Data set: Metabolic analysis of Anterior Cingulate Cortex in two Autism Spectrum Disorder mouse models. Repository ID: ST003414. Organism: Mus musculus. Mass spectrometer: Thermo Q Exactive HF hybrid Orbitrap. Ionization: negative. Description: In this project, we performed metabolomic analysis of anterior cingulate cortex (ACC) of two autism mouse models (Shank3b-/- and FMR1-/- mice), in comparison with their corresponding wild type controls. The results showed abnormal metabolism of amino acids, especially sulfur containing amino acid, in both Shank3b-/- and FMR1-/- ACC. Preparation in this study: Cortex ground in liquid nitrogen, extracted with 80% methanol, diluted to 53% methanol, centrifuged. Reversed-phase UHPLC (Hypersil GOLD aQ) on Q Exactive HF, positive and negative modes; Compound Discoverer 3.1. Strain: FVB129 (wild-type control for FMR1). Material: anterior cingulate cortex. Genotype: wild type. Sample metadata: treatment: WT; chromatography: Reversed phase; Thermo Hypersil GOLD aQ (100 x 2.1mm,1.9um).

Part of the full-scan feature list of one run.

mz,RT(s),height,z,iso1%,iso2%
188.021,79,4.4e5,-,-,-
225.100,79,3.4e5,-,-,-
572.027,79,3.4e5,-,-,-
438.031,79,3.1e5,-,-,-
203.995,79,2.9e5,-,-,-
520.035,79,2.8e5,-,-,-
332.025,79,2.7e5,-,-,-
394.005,79,2.5e5,-,-,-
296.027,79,2.5e5,-,-,-
340.054,79,2.4e5,-,-,-
324.080,79,2.4e5,-,-,-
287.077,79,2.3e5,-,-,-
247.064,79,2.2e5,-,-,-
141.010,79,2.1e5,-,-,-
271.082,79,1.9e5,-,-,-
385.956,79,1.8e5,-,-,-
337.054,79,1.7e5,-,-,-
280.054,79,1.6e5,-,-,-
257.113,79,1.6e5,-,-,-
458.076,79,1.5e5,-,-,-
411.007,79,1.2e5,-,-,-
517.025,79,1.2e5,-,-,-
234.990,79,1.1e5,-,-,-
309.037,79,1.1e5,-,-,-
113.025,79,1.0e5,-,-,-
436.166,79,9.9e5,-,-,-
365.118,79,9.9e5,-,-,-
112.052,79,9.7e5,-,-,-
154.063,79,9.0e5,-,-,-
214.024,79,8.8e5,-,-,-
247.002,79,8.5e5,-,-,-
550.118,79,8.2e5,-,-,-
561.072,79,7.9e5,-,-,-
397.066,79,7.7e5,-,-,-
577.046,79,6.6e5,-,-,-
423.995,79,6.4e5,-,-,-
474.050,79,6.3e5,-,-,-
495.043,79,6.3e5,-,-,-
326.017,79,6.2e5,-,-,-
534.144,79,6.2e5,-,-,-
188.062,79,4.8e5,-,-,-
632.121,79,4.8e5,-,-,-
419.048,79,4.8e5,-,-,-
246.004,79,4.6e5,-,-,-
545.099,79,4.5e5,-,-,-
588.001,79,4.4e5,-,-,-
659.050,79,4.1e5,-,-,-
648.095,79,3.8e5,-,-,-
643.075,79,3.3e5,-,-,-
152.045,79,3.2e5,-,-,-
447.121,79,3.2e5,-,-,-
465.053,79,3.2e5,-,-,-
318.050,79,3.2e5,-,-,-
347.999,79,3.0e5,-,-,-
257.067,79,2.9e5,-,-,-
265.104,79,2.8e5,-,-,-
426.982,79,2.8e5,-,-,-
603.975,79,2.8e5,-,-,-
224.066,79,2.6e5,-,-,-
403.074,79,2.5e5,-,-,-
378.030,79,2.5e5,-,-,-
675.023,79,2.5e5,-,-,-
476.008,79,2.5e5,-,-,-
215.019,79,2.5e5,-,-,-
329.005,79,2.4e5,-,-,-
521.972,79,2.4e5,-,-,-
307.115,79,2.3e5,-,-,-
481.068,79,2.2e5,-,-,-
351.153,79,2.1e5,-,-,-
491.982,79,2.1e5,-,-,-
344.979,79,2.1e5,-,-,-
507.997,79,1.9e5,-,-,-
588.075,79,1.9e5,-,-,-
547.057,79,1.9e5,-,-,-
328.006,79,1.9e5,-,-,-
442.956,79,1.8e5,-,-,-
556.053,79,1.7e5,-,-,-
757.027,79,1.6e5,-,-,-
285.955,79,1.6e5,-,-,-
460.034,79,1.5e5,-,-,-
234.048,79,1.4e5,-,-,-
579.045,79,1.4e5,-,-,-
404.004,79,1.3e5,-,-,-
248.000,79,1.3e5,-,-,-
574.026,79,1.3e5,-,-,-
573.986,79,1.2e5,-,-,-
441.958,79,1.2e5,-,-,-
476.050,79,1.2e5,-,-,-
363.973,79,1.1e5,-,-,-
280.104,79,1.1e5,-,-,-
590.000,79,1.1e5,-,-,-
487.004,79,1.0e5,-,-,-
267.108,80,8.4e5,-,-,-
239.116,80,7.4e5,-,-,-
256.024,80,6.6e5,-,-,-
226.070,80,4.3e5,-,-,-
141.049,80,3.8e5,-,-,-
196.023,80,3.6e5,-,-,-
204.980,80,3.5e5,-,-,-
168.019,80,1.9e5,-,-,-
